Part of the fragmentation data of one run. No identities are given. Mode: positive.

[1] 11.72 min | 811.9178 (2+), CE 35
1. 666.252 = 234
2. 667.041 = 105
3. 680.248 = 678
4. 680.999 = 306
5. 723.218 = 227
6. 736.735 = 999
7. 737.448 = 499
8. 788.509 = 238
9. 793.657 = 107
10. 1066.419 = 107
11. 1164.479 = 112
12. 1165.484 = 277
13. 1166.449 = 113
14. 1222.469 = 128

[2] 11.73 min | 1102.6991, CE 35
1. 339.326 = 73
2. 485.382 = 105
3. 486.270 = 275
4. 487.232 = 75
5. 504.327 = 81
6. 608.166 = 120
7. 647.119 = 184
8. 648.167 = 247
9. 665.244 = 680
10. 666.334 = 999
11. 892.228 = 73
12. 893.347 = 88
13. 1044.450 = 342
14. 1084.594 = 208

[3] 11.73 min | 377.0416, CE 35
1. 307.985 = 900
2. 308.972 = 999

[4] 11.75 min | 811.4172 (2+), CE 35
1. 665.808 = 127
2. 666.472 = 153
3. 680.112 = 786
4. 680.934 = 175
5. 722.659 = 174
6. 736.581 = 999
7. 737.445 = 181
8. 788.117 = 182
9. 1065.423 = 88
10. 1066.401 = 70
11. 1164.448 = 207
12. 1165.537 = 163
13. 1221.515 = 120
14. 1222.515 = 80

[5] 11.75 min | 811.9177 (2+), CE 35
1. 666.239 = 244
2. 667.032 = 97
3. 679.885 = 213
4. 680.565 = 729
5. 722.784 = 172
6. 736.753 = 999
7. 737.506 = 400
8. 788.505 = 226
9. 793.661 = 131
10. 1066.469 = 114
11. 1164.515 = 125
12. 1165.497 = 234
13. 1166.489 = 105
14. 1222.518 = 140

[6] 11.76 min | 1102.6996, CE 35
1. 339.099 = 75
2. 485.419 = 101
3. 486.383 = 105
4. 487.250 = 65
5. 608.266 = 126
6. 647.315 = 164
7. 648.337 = 166
8. 665.207 = 528
9. 666.219 = 999
10. 745.645 = 63
11. 893.243 = 75
12. 989.474 = 64
13. 1044.427 = 254
14. 1084.456 = 303

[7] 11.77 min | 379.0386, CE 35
1. 309.985 = 999
2. 310.938 = 875

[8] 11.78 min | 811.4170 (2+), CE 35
1. 666.118 = 219
2. 680.033 = 646
3. 680.961 = 160
4. 722.350 = 92
5. 723.058 = 134
6. 736.565 = 999
7. 737.441 = 182
8. 788.139 = 184
9. 793.604 = 68
10. 1065.402 = 100
11. 1164.477 = 192
12. 1165.477 = 172
13. 1221.442 = 116
14. 1222.522 = 90

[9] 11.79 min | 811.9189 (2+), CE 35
1. 666.177 = 227
2. 666.997 = 131
3. 680.203 = 688
4. 680.975 = 343
5. 722.788 = 181
6. 723.496 = 113
7. 736.727 = 999
8. 737.457 = 582
9. 788.283 = 152
10. 793.616 = 112
11. 1066.380 = 112
12. 1164.473 = 114
13. 1165.461 = 257
14. 1222.496 = 134

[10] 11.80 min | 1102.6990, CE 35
1. 339.140 = 52
2. 357.266 = 63
3. 485.217 = 116
4. 486.190 = 249
5. 504.339 = 86
6. 608.276 = 109
7. 647.346 = 171
8. 648.372 = 287
9. 665.265 = 589
10. 666.275 = 999
11. 893.399 = 66
12. 1044.327 = 330
13. 1074.528 = 73
14. 1084.520 = 297

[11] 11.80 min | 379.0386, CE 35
1. 309.961 = 763
2. 310.961 = 999

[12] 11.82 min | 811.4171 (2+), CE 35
1. 665.791 = 106
2. 666.524 = 133
3. 680.062 = 679
4. 681.001 = 108
5. 722.311 = 78
6. 723.068 = 129
7. 736.579 = 999
8. 737.449 = 159
9. 788.022 = 172
10. 1065.426 = 82
11. 1164.445 = 206
12. 1165.480 = 129
13. 1221.486 = 101
14. 1222.488 = 75

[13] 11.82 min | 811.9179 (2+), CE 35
1. 666.276 = 248
2. 666.996 = 94
3. 680.207 = 684
4. 680.968 = 316
5. 722.905 = 280
6. 736.734 = 999
7. 737.426 = 445
8. 788.307 = 140
9. 788.961 = 144
10. 1066.411 = 115
11. 1164.476 = 92
12. 1165.501 = 267
13. 1166.534 = 107
14. 1222.509 = 150

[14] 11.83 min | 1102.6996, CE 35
1. 339.200 = 104
2. 485.270 = 162
3. 486.147 = 156
4. 608.156 = 125
5. 647.246 = 284
6. 648.283 = 285
7. 665.186 = 674
8. 666.279 = 999
9. 874.319 = 55
10. 892.347 = 66
11. 893.401 = 66
12. 1043.643 = 59
13. 1044.366 = 329
14. 1084.515 = 377

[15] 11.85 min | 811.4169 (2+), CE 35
1. 666.080 = 214
2. 680.077 = 737
3. 680.996 = 124
4. 722.622 = 159
5. 736.576 = 999
6. 737.415 = 226
7. 788.133 = 193
8. 793.575 = 65
9. 1065.365 = 95
10. 1066.417 = 70
11. 1164.456 = 199
12. 1165.438 = 166
13. 1221.522 = 104
14. 1222.531 = 88

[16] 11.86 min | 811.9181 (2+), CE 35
1. 666.214 = 233
2. 666.978 = 71
3. 680.167 = 646
4. 680.936 = 281
5. 722.951 = 230
6. 736.790 = 999
7. 737.477 = 363
8. 788.471 = 182
9. 793.679 = 82
10. 1066.416 = 93
11. 1164.571 = 122
12. 1165.503 = 223
13. 1166.530 = 93
14. 1222.547 = 101

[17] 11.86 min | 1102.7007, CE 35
1. 339.222 = 83
2. 485.176 = 84
3. 486.262 = 109
4. 607.499 = 80
5. 608.355 = 114
6. 647.125 = 115
7. 648.347 = 292
8. 665.258 = 756
9. 666.325 = 999
10. 835.264 = 74
11. 893.303 = 137
12. 1043.800 = 78
13. 1044.462 = 229
14. 1084.597 = 406

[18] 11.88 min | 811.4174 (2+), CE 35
1. 666.062 = 223
2. 680.068 = 665
3. 680.889 = 136
4. 722.315 = 96
5. 722.994 = 109
6. 736.571 = 999
7. 737.456 = 157
8. 788.098 = 153
9. 793.615 = 70
10. 1065.466 = 86
11. 1066.431 = 74
12. 1164.434 = 192
13. 1165.456 = 149
14. 1221.494 = 111

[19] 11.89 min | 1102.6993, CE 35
1. 485.195 = 177
2. 486.194 = 258
3. 487.220 = 70
4. 599.303 = 89
5. 607.269 = 68
6. 647.195 = 102
7. 648.112 = 287
8. 665.276 = 916
9. 666.268 = 999
10. 860.441 = 68
11. 893.444 = 94
12. 989.615 = 65
13. 1044.584 = 291
14. 1084.374 = 365

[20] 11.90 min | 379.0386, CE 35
1. 309.971 = 534
2. 310.937 = 999

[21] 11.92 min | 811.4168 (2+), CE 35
1. 666.064 = 234
2. 680.100 = 746
3. 680.975 = 142
4. 722.608 = 174
5. 736.561 = 999
6. 737.411 = 256
7. 788.167 = 167
8. 793.139 = 85
9. 1065.391 = 107
10. 1066.448 = 81
11. 1164.462 = 204
12. 1165.492 = 177
13. 1221.447 = 83
14. 1222.459 = 106

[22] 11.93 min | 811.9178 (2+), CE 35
1. 665.983 = 100
2. 666.614 = 203
3. 680.271 = 654
4. 681.039 = 270
5. 722.786 = 171
6. 723.538 = 93
7. 736.765 = 999
8. 737.495 = 421
9. 788.540 = 207
10. 793.537 = 103
11. 1066.378 = 94
12. 1164.458 = 98
13. 1165.474 = 230
14. 1222.555 = 120

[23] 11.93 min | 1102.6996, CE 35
1. 339.062 = 92
2. 485.384 = 121
3. 486.277 = 175
4. 487.288 = 73
5. 607.302 = 106
6. 608.334 = 104
7. 647.270 = 137
8. 648.266 = 229
9. 665.155 = 584
10. 666.317 = 999
11. 892.281 = 124
12. 893.396 = 64
13. 1044.287 = 295
14. 1084.544 = 389

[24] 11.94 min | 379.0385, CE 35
1. 309.991 = 617
2. 310.980 = 999

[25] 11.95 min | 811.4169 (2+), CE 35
1. 665.791 = 122
2. 666.485 = 130
3. 680.039 = 652
4. 680.941 = 152
5. 722.312 = 82
6. 723.007 = 123
7. 736.565 = 999
8. 737.440 = 171
9. 788.051 = 160
10. 1065.386 = 100
11. 1164.492 = 200
12. 1165.462 = 132
13. 1221.479 = 94
14. 1222.493 = 82

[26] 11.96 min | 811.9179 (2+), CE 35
1. 666.353 = 191
2. 667.080 = 81
3. 680.153 = 407
4. 680.970 = 443
5. 722.678 = 85
6. 723.288 = 107
7. 736.993 = 999
8. 737.877 = 92
9. 788.670 = 152
10. 793.692 = 86
11. 1165.456 = 159
12. 1166.430 = 101
13. 1222.503 = 86
14. 1223.477 = 86

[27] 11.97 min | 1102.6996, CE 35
1. 485.440 = 198
2. 486.283 = 241
3. 487.257 = 80
4. 607.290 = 173
5. 608.462 = 105
6. 647.334 = 188
7. 648.364 = 354
8. 665.148 = 702
9. 666.290 = 999
10. 892.361 = 79
11. 893.409 = 76
12. 1044.294 = 391
13. 1074.543 = 71
14. 1084.551 = 263

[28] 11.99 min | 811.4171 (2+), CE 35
1. 666.166 = 322
2. 680.070 = 795
3. 680.954 = 236
4. 722.657 = 207
5. 736.249 = 431
6. 736.971 = 999
7. 788.201 = 164
8. 793.562 = 103
9. 1065.356 = 87
10. 1066.428 = 76
11. 1164.434 = 156
12. 1165.491 = 173
13. 1221.567 = 108
14. 1222.532 = 100

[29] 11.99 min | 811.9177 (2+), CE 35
1. 666.250 = 169
2. 680.238 = 525
3. 681.024 = 232
4. 722.728 = 122
5. 723.444 = 78
6. 736.280 = 112
7. 737.029 = 999
8. 788.278 = 127
9. 793.621 = 86
10. 1066.443 = 84
11. 1164.473 = 80
12. 1165.481 = 199
13. 1166.452 = 80
14. 1222.495 = 119

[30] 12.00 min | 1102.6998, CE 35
1. 339.122 = 102
2. 485.216 = 251
3. 486.254 = 121
4. 487.410 = 69
5. 607.080 = 68
6. 608.197 = 64
7. 647.229 = 183
8. 648.175 = 229
9. 665.279 = 718
10. 666.226 = 999
11. 892.279 = 86
12. 893.362 = 98
13. 1044.391 = 253
14. 1084.470 = 458

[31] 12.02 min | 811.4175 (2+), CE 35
1. 666.180 = 189
2. 680.093 = 648
3. 680.965 = 105
4. 722.686 = 166
5. 736.573 = 999
6. 737.447 = 189
7. 787.894 = 90
8. 788.552 = 108
9. 793.477 = 83
10. 1065.382 = 78
11. 1164.449 = 167
12. 1165.465 = 167
13. 1221.561 = 83
14. 1222.511 = 87

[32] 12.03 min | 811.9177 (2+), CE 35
1. 666.239 = 225
2. 667.062 = 114
3. 680.172 = 637
4. 680.969 = 333
5. 722.769 = 184
6. 736.791 = 999
7. 737.478 = 444
8. 788.539 = 225
9. 794.028 = 120
10. 1066.412 = 127
11. 1164.477 = 116
12. 1165.518 = 266
13. 1166.472 = 117
14. 1222.506 = 142

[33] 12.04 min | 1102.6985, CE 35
1. 485.306 = 131
2. 486.183 = 133
3. 504.186 = 58
4. 607.272 = 70
5. 608.299 = 51
6. 647.252 = 141
7. 648.258 = 222
8. 665.177 = 569
9. 666.248 = 999
10. 835.288 = 45
11. 892.240 = 49
12. 971.355 = 58
13. 1044.229 = 344
14. 1084.489 = 359

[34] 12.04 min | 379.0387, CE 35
1. 309.909 = 999
2. 310.915 = 869

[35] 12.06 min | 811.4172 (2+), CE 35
1. 666.045 = 227
2. 680.137 = 672
3. 680.899 = 230
4. 722.433 = 97
5. 723.088 = 168
6. 736.175 = 291
7. 736.920 = 999
8. 788.174 = 195
9. 793.306 = 116
10. 1065.399 = 81
11. 1066.382 = 90
12. 1164.417 = 175
13. 1165.412 = 225
14. 1222.477 = 117

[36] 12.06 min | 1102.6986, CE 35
1. 339.204 = 70
2. 485.138 = 131
3. 486.212 = 253
4. 607.224 = 73
5. 608.230 = 131
6. 647.194 = 153
7. 648.279 = 213
8. 665.358 = 652
9. 666.352 = 999
10. 835.457 = 57
11. 892.367 = 63
12. 989.387 = 69
13. 1044.462 = 300
14. 1084.554 = 402

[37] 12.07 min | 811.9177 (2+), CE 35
1. 666.196 = 243
2. 680.265 = 723
3. 680.982 = 321
4. 722.783 = 195
5. 723.484 = 104
6. 736.712 = 999
7. 737.467 = 500
8. 788.523 = 256
9. 793.590 = 108
10. 1066.471 = 117
11. 1164.471 = 108
12. 1165.442 = 263
13. 1166.478 = 109
14. 1222.481 = 125

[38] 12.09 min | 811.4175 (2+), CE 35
1. 666.163 = 292
2. 680.153 = 770
3. 681.007 = 184
4. 722.694 = 213
5. 736.272 = 453
6. 736.947 = 999
7. 787.794 = 85
8. 788.482 = 156
9. 1065.391 = 93
10. 1066.477 = 92
11. 1164.430 = 192
12. 1165.481 = 220
13. 1221.489 = 139
14. 1222.545 = 119

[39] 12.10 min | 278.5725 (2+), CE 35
1. 84.180 = 54
2. 130.069 = 599
3. 214.120 = 60
4. 231.160 = 16
5. 241.142 = 91
6. 247.106 = 467
7. 255.560 = 57
8. 270.063 = 999
9. 298.012 = 571
10. 352.083 = 31
11. 409.064 = 19
12. 427.017 = 328
13. 481.133 = 35
14. 492.993 = 43

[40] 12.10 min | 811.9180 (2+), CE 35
1. 666.196 = 232
2. 680.214 = 814
3. 681.006 = 268
4. 722.808 = 193
5. 723.502 = 101
6. 736.714 = 999
7. 737.456 = 613
8. 788.291 = 129
9. 788.953 = 114
10. 1066.430 = 93
11. 1164.393 = 112
12. 1165.416 = 255
13. 1166.451 = 93
14. 1222.457 = 135

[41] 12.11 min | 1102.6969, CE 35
1. 339.308 = 71
2. 485.335 = 192
3. 486.227 = 234
4. 514.208 = 74
5. 608.319 = 89
6. 633.258 = 76
7. 647.310 = 213
8. 648.369 = 226
9. 665.264 = 809
10. 666.303 = 999
11. 892.438 = 83
12. 971.130 = 87
13. 1044.328 = 305
14. 1084.573 = 424

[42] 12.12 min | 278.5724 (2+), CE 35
1. 84.180 = 59
2. 130.054 = 577
3. 214.162 = 30
4. 231.012 = 19
5. 241.063 = 92
6. 247.146 = 384
7. 255.707 = 61
8. 270.085 = 999
9. 298.083 = 518
10. 352.149 = 50
11. 409.060 = 21
12. 427.173 = 282
13. 481.126 = 40
14. 493.032 = 37

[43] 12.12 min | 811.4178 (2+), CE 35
1. 666.169 = 246
2. 680.066 = 705
3. 680.929 = 143
4. 722.648 = 169
5. 723.424 = 78
6. 727.714 = 75
7. 736.630 = 999
8. 737.457 = 223
9. 788.170 = 151
10. 1065.341 = 90
11. 1164.487 = 166
12. 1165.471 = 184
13. 1221.465 = 85
14. 1222.449 = 104

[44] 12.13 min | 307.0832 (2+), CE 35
1. 130.064 = 915
2. 179.081 = 39
3. 231.033 = 36
4. 242.734 = 292
5. 260.574 = 24
6. 269.560 = 343
7. 275.612 = 483
8. 298.595 = 864
9. 355.158 = 999
10. 356.109 = 34
11. 380.983 = 56
12. 409.171 = 149
13. 484.108 = 522
14. 538.136 = 140

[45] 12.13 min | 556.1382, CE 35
1. 176.993 = 10
2. 231.138 = 35
3. 234.993 = 23
4. 288.134 = 12
5. 298.109 = 999
6. 352.188 = 20
7. 409.174 = 117
8. 427.155 = 951
9. 481.158 = 21
10. 538.090 = 284

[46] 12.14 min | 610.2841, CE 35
1. 195.202 = 170
2. 224.155 = 32
3. 236.197 = 93
4. 365.254 = 151
5. 366.210 = 47
6. 368.148 = 110
7. 397.204 = 995
8. 398.256 = 231
9. 436.049 = 122
10. 448.146 = 999
11. 449.211 = 222
12. 577.226 = 245
13. 578.188 = 89
14. 592.249 = 38

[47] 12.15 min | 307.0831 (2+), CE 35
1. 130.097 = 822
2. 231.083 = 31
3. 242.562 = 295
4. 243.202 = 41
5. 269.638 = 330
6. 275.604 = 443
7. 298.615 = 992
8. 355.028 = 999
9. 381.008 = 79
10. 409.109 = 155
11. 466.083 = 37
12. 484.105 = 537
13. 485.109 = 29
14. 538.182 = 150

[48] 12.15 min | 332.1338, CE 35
1. 136.134 = 27
2. 152.161 = 75
3. 170.185 = 84
4. 314.124 = 999

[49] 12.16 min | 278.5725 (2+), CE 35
1. 84.190 = 50
2. 130.107 = 545
3. 214.054 = 51
4. 232.467 = 25
5. 241.115 = 98
6. 247.076 = 455
7. 255.669 = 74
8. 270.075 = 999
9. 298.054 = 503
10. 352.070 = 31
11. 409.021 = 32
12. 427.125 = 322
13. 481.150 = 31
14. 493.087 = 40

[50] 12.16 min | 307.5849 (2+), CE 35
1. 130.182 = 927
2. 131.136 = 39
3. 242.772 = 322
4. 269.667 = 411
5. 275.706 = 480
6. 298.680 = 999
7. 355.095 = 919
8. 356.176 = 114
9. 381.115 = 49
10. 409.028 = 133
11. 484.065 = 591
12. 485.093 = 97
13. 538.002 = 130
14. 539.030 = 36

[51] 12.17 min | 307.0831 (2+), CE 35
1. 130.188 = 909
2. 231.104 = 27
3. 242.705 = 321
4. 260.792 = 37
5. 269.605 = 348
6. 275.668 = 510
7. 298.576 = 901
8. 299.178 = 38
9. 355.034 = 999
10. 381.174 = 63
11. 409.113 = 139
12. 466.249 = 31
13. 484.021 = 517
14. 538.061 = 126

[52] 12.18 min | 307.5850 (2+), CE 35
1. 130.062 = 981
2. 131.118 = 68
3. 242.674 = 360
4. 269.615 = 355
5. 270.315 = 90
6. 275.677 = 601
7. 298.512 = 980
8. 299.151 = 253
9. 355.095 = 999
10. 356.058 = 180
11. 409.165 = 132
12. 484.070 = 569
13. 485.089 = 117
14. 538.065 = 131

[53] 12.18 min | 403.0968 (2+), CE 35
1. 217.302 = 210
2. 252.174 = 247
3. 253.328 = 265
4. 274.280 = 261
5. 337.973 = 397
6. 341.299 = 250
7. 359.091 = 253
8. 366.726 = 310
9. 367.340 = 215
10. 372.260 = 413
11. 385.121 = 999
12. 393.694 = 588
13. 499.154 = 263
14. 648.618 = 306

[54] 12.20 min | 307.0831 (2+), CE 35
1. 130.088 = 907
2. 179.068 = 32
3. 231.035 = 34
4. 242.791 = 319
5. 269.607 = 370
6. 275.653 = 439
7. 298.601 = 951
8. 355.053 = 999
9. 356.058 = 26
10. 381.045 = 69
11. 409.054 = 121
12. 466.112 = 29
13. 484.018 = 539
14. 538.067 = 137

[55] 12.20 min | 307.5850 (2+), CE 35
1. 130.107 = 984
2. 131.176 = 51
3. 242.723 = 381
4. 269.492 = 310
5. 270.148 = 92
6. 275.711 = 577
7. 298.641 = 999
8. 355.069 = 939
9. 356.172 = 104
10. 380.954 = 58
11. 409.069 = 112
12. 484.056 = 568
13. 485.117 = 109
14. 538.126 = 166

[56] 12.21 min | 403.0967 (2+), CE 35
1. 175.341 = 175
2. 217.109 = 124
3. 231.166 = 123
4. 231.997 = 134
5. 240.252 = 126
6. 244.054 = 124
7. 252.234 = 131
8. 273.173 = 298
9. 332.104 = 162
10. 385.147 = 999
11. 386.419 = 191
12. 393.431 = 184
13. 394.267 = 647
14. 496.537 = 157

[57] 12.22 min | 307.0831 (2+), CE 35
1. 130.230 = 964
2. 242.738 = 370
3. 260.616 = 32
4. 269.572 = 320
5. 275.672 = 517
6. 298.558 = 999
7. 299.227 = 61
8. 355.163 = 987
9. 356.100 = 33
10. 381.090 = 75
11. 409.159 = 121
12. 466.140 = 36
13. 484.059 = 602
14. 538.079 = 156

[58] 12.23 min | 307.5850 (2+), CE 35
1. 130.090 = 999
2. 131.060 = 70
3. 242.691 = 307
4. 269.559 = 323
5. 270.245 = 106
6. 275.665 = 524
7. 298.693 = 977
8. 355.061 = 840
9. 356.120 = 154
10. 380.923 = 50
11. 409.120 = 129
12. 484.069 = 522
13. 485.181 = 84
14. 538.098 = 157

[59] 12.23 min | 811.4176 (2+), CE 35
1. 666.116 = 211
2. 680.078 = 659
3. 680.835 = 188
4. 722.786 = 215
5. 736.689 = 999
6. 737.423 = 247
7. 788.173 = 126
8. 995.393 = 68
9. 1065.302 = 81
10. 1066.418 = 80
11. 1164.444 = 132
12. 1165.470 = 250
13. 1221.427 = 67
14. 1222.507 = 125

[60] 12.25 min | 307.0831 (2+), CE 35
1. 130.165 = 850
2. 231.080 = 37
3. 242.674 = 322
4. 260.551 = 21
5. 269.648 = 313
6. 275.593 = 519
7. 298.572 = 846
8. 355.025 = 999
9. 356.126 = 21
10. 381.049 = 70
11. 409.203 = 120
12. 466.041 = 31
13. 484.051 = 521
14. 538.121 = 140

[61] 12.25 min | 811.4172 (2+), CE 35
1. 665.793 = 154
2. 666.492 = 202
3. 680.057 = 999
4. 680.967 = 147
5. 722.621 = 241
6. 736.263 = 777
7. 736.988 = 925
8. 788.544 = 163
9. 793.095 = 131
10. 1065.414 = 142
11. 1164.436 = 280
12. 1165.496 = 181
13. 1221.477 = 143
14. 1222.440 = 116

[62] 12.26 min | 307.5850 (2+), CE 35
1. 130.110 = 945
2. 242.745 = 300
3. 244.023 = 65
4. 269.697 = 412
5. 275.707 = 550
6. 280.062 = 59
7. 298.638 = 951
8. 355.055 = 999
9. 356.081 = 115
10. 381.015 = 67
11. 409.029 = 115
12. 484.092 = 483
13. 485.164 = 75
14. 538.103 = 147

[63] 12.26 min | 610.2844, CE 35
1. 195.151 = 165
2. 224.157 = 36
3. 236.149 = 106
4. 365.168 = 141
5. 366.191 = 54
6. 368.207 = 95
7. 397.199 = 977
8. 398.245 = 243
9. 436.224 = 117
10. 448.207 = 999
11. 449.209 = 205
12. 577.271 = 210
13. 578.285 = 87
14. 592.252 = 38

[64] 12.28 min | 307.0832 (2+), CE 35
1. 130.168 = 895
2. 242.559 = 260
3. 243.235 = 76
4. 269.642 = 380
5. 275.610 = 440
6. 298.538 = 999
7. 355.076 = 889
8. 356.111 = 25
9. 381.065 = 62
10. 409.106 = 147
11. 466.152 = 26
12. 484.075 = 540
13. 485.184 = 31
14. 538.037 = 176

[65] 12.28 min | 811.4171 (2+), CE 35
1. 666.113 = 241
2. 680.053 = 588
3. 680.957 = 122
4. 722.371 = 76
5. 722.982 = 139
6. 736.597 = 999
7. 737.450 = 216
8. 788.181 = 154
9. 793.479 = 92
10. 1065.379 = 101
11. 1066.459 = 79
12. 1164.496 = 186
13. 1165.457 = 145
14. 1222.466 = 104

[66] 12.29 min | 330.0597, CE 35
1. 136.101 = 999
2. 202.179 = 41

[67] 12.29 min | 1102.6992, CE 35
1. 339.146 = 77
2. 485.495 = 213
3. 486.247 = 272
4. 607.296 = 88
5. 608.085 = 139
6. 647.328 = 277
7. 648.302 = 312
8. 665.198 = 946
9. 666.300 = 999
10. 892.906 = 104
11. 989.465 = 73
12. 1043.758 = 82
13. 1044.426 = 259
14. 1084.442 = 371

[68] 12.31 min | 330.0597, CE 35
1. 136.078 = 999
2. 202.179 = 39

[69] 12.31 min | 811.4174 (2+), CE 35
1. 665.794 = 120
2. 666.527 = 161
3. 680.075 = 653
4. 680.995 = 118
5. 722.630 = 179
6. 736.591 = 999
7. 737.444 = 166
8. 788.113 = 157
9. 1065.371 = 95
10. 1066.469 = 80
11. 1164.501 = 190
12. 1165.483 = 165
13. 1221.449 = 113
14. 1222.418 = 89

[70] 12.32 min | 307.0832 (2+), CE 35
1. 130.090 = 902
2. 179.121 = 28
3. 231.018 = 43
4. 242.761 = 378
5. 269.631 = 361
6. 275.583 = 471
7. 298.577 = 952
8. 355.045 = 999
9. 356.049 = 24
10. 381.012 = 60
11. 409.105 = 117
12. 466.087 = 24
13. 484.122 = 544
14. 538.079 = 139

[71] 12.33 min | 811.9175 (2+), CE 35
1. 666.231 = 180
2. 680.248 = 468
3. 681.025 = 180
4. 722.789 = 115
5. 723.495 = 65
6. 736.943 = 999
7. 738.117 = 63
8. 788.442 = 129
9. 794.081 = 68
10. 1066.455 = 74
11. 1164.489 = 82
12. 1165.477 = 164
13. 1166.539 = 64
14. 1222.526 = 89

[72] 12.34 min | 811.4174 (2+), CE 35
1. 666.119 = 227
2. 679.705 = 344
3. 680.343 = 381
4. 680.975 = 132
5. 722.699 = 199
6. 736.566 = 999
7. 737.466 = 171
8. 788.249 = 197
9. 1065.371 = 82
10. 1066.406 = 71
11. 1164.493 = 150
12. 1165.487 = 179
13. 1221.495 = 104
14. 1222.540 = 90

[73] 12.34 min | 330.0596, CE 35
1. 136.123 = 999
2. 151.163 = 13
3. 168.129 = 17
4. 202.209 = 46
5. 312.154 = 16

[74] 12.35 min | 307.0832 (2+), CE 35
1. 130.061 = 886
2. 231.052 = 37
3. 242.616 = 322
4. 269.646 = 378
5. 275.544 = 412
6. 298.542 = 901
7. 299.205 = 50
8. 355.078 = 999
9. 356.163 = 52
10. 381.002 = 71
11. 409.154 = 117
12. 466.087 = 37
13. 484.072 = 510
14. 538.214 = 125

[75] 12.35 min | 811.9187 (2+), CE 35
1. 666.194 = 149
2. 666.930 = 67
3. 680.191 = 481
4. 680.963 = 229
5. 722.845 = 129
6. 736.922 = 999
7. 737.967 = 79
8. 788.440 = 181
9. 793.557 = 94
10. 1066.444 = 77
11. 1164.605 = 96
12. 1165.534 = 149
13. 1166.455 = 87
14. 1222.511 = 88

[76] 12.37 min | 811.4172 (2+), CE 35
1. 666.063 = 250
2. 680.036 = 624
3. 680.940 = 140
4. 722.636 = 182
5. 727.617 = 59
6. 736.573 = 999
7. 737.419 = 159
8. 788.086 = 161
9. 1065.357 = 91
10. 1066.409 = 64
11. 1164.423 = 189
12. 1165.471 = 146
13. 1221.516 = 116
14. 1222.533 = 77

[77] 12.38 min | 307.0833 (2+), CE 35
1. 130.083 = 882
2. 231.112 = 34
3. 242.543 = 262
4. 243.212 = 61
5. 269.652 = 368
6. 275.573 = 512
7. 298.545 = 827
8. 299.147 = 37
9. 355.116 = 999
10. 380.929 = 60
11. 409.132 = 132
12. 466.124 = 36
13. 484.084 = 498
14. 538.036 = 153

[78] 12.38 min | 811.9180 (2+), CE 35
1. 666.225 = 192
2. 666.992 = 75
3. 680.253 = 580
4. 681.007 = 191
5. 722.989 = 182
6. 736.918 = 999
7. 737.891 = 64
8. 788.262 = 110
9. 794.172 = 62
10. 1066.427 = 82
11. 1164.541 = 85
12. 1165.531 = 191
13. 1166.531 = 78
14. 1222.465 = 111

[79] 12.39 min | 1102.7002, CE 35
1. 485.192 = 156
2. 486.155 = 152
3. 487.134 = 64
4. 504.137 = 77
5. 505.235 = 66
6. 607.291 = 63
7. 608.232 = 88
8. 647.477 = 250
9. 648.350 = 246
10. 665.183 = 595
11. 666.283 = 999
12. 893.407 = 103
13. 1044.271 = 242
14. 1084.621 = 387

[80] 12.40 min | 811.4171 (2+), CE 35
1. 666.050 = 201
2. 679.758 = 306
3. 680.440 = 437
4. 722.577 = 166
5. 728.164 = 67
6. 736.539 = 999
7. 737.379 = 198
8. 787.744 = 77
9. 788.486 = 107
10. 1065.396 = 69
11. 1164.444 = 186
12. 1165.462 = 156
13. 1221.460 = 102
14. 1222.465 = 84

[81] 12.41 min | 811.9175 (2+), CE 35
1. 666.253 = 194
2. 680.247 = 554
3. 680.998 = 182
4. 722.814 = 137
5. 723.530 = 71
6. 736.939 = 999
7. 737.904 = 65
8. 788.572 = 147
9. 794.131 = 70
10. 1066.466 = 81
11. 1164.453 = 82
12. 1165.479 = 184
13. 1166.516 = 74
14. 1222.488 = 117

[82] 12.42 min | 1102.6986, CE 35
1. 339.361 = 100
2. 485.399 = 138
3. 486.306 = 121
4. 487.200 = 50
5. 607.280 = 109
6. 608.266 = 101
7. 647.183 = 165
8. 648.311 = 335
9. 665.234 = 673
10. 666.248 = 999
11. 892.465 = 83
12. 893.231 = 73
13. 1044.335 = 294
14. 1084.540 = 315

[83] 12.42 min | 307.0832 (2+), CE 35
1. 130.075 = 901
2. 242.643 = 314
3. 269.586 = 337
4. 275.681 = 441
5. 289.009 = 32
6. 298.534 = 912
7. 299.202 = 30
8. 355.050 = 999
9. 356.076 = 28
10. 380.990 = 72
11. 409.112 = 99
12. 466.141 = 33
13. 484.102 = 564
14. 538.101 = 110

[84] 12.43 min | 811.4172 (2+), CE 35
1. 666.078 = 225
2. 679.801 = 381
3. 680.467 = 432
4. 722.659 = 185
5. 736.572 = 999
6. 737.322 = 159
7. 787.836 = 109
8. 788.544 = 88
9. 793.567 = 92
10. 1065.383 = 91
11. 1164.455 = 209
12. 1165.472 = 158
13. 1221.442 = 99
14. 1222.472 = 83

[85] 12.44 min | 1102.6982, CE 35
1. 485.391 = 132
2. 486.229 = 216
3. 487.235 = 62
4. 607.266 = 59
5. 608.126 = 116
6. 633.041 = 96
7. 647.305 = 203
8. 648.362 = 217
9. 665.186 = 825
10. 666.229 = 999
11. 892.158 = 120
12. 893.281 = 105
13. 1044.280 = 306
14. 1084.476 = 326

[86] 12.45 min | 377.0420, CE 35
1. 195.141 = 84
2. 196.235 = 13
3. 213.155 = 14
4. 301.199 = 24
5. 307.976 = 951
6. 308.971 = 999
7. 340.268 = 29
8. 341.145 = 11
9. 358.143 = 67
10. 359.224 = 24

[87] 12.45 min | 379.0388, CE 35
1. 309.985 = 999
2. 310.948 = 989

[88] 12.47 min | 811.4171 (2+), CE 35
1. 666.087 = 224
2. 680.057 = 742
3. 680.884 = 154
4. 722.614 = 134
5. 728.064 = 81
6. 736.596 = 999
7. 737.548 = 202
8. 788.083 = 162
9. 793.500 = 130
10. 1065.424 = 82
11. 1164.444 = 180
12. 1165.494 = 171
13. 1221.388 = 101
14. 1222.448 = 108

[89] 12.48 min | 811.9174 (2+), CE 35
1. 666.330 = 167
2. 667.157 = 82
3. 680.208 = 657
4. 680.960 = 279
5. 722.984 = 240
6. 736.779 = 999
7. 737.503 = 406
8. 788.312 = 146
9. 789.040 = 88
10. 1066.433 = 95
11. 1164.510 = 120
12. 1165.510 = 216
13. 1166.449 = 114
14. 1222.479 = 132

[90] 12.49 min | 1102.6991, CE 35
1. 339.194 = 88
2. 485.226 = 117
3. 486.315 = 234
4. 487.276 = 105
5. 607.379 = 96
6. 608.317 = 145
7. 647.312 = 134
8. 648.258 = 283
9. 665.218 = 616
10. 666.315 = 999
11. 746.118 = 63
12. 892.860 = 107
13. 1044.244 = 390
14. 1084.544 = 357

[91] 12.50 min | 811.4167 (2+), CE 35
1. 666.056 = 207
2. 679.686 = 170
3. 680.403 = 520
4. 722.566 = 164
5. 736.614 = 999
6. 737.514 = 287
7. 788.590 = 123
8. 1065.298 = 70
9. 1066.401 = 87
10. 1164.375 = 129
11. 1165.418 = 204
12. 1166.422 = 63
13. 1221.606 = 72
14. 1222.523 = 83

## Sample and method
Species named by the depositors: Spinacia oleracea
Mass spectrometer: LTQ-FT (Thermo Fisher Scientific)
Sample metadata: cultivar: Nihon; tissue: leaf; treatment: UV cut film
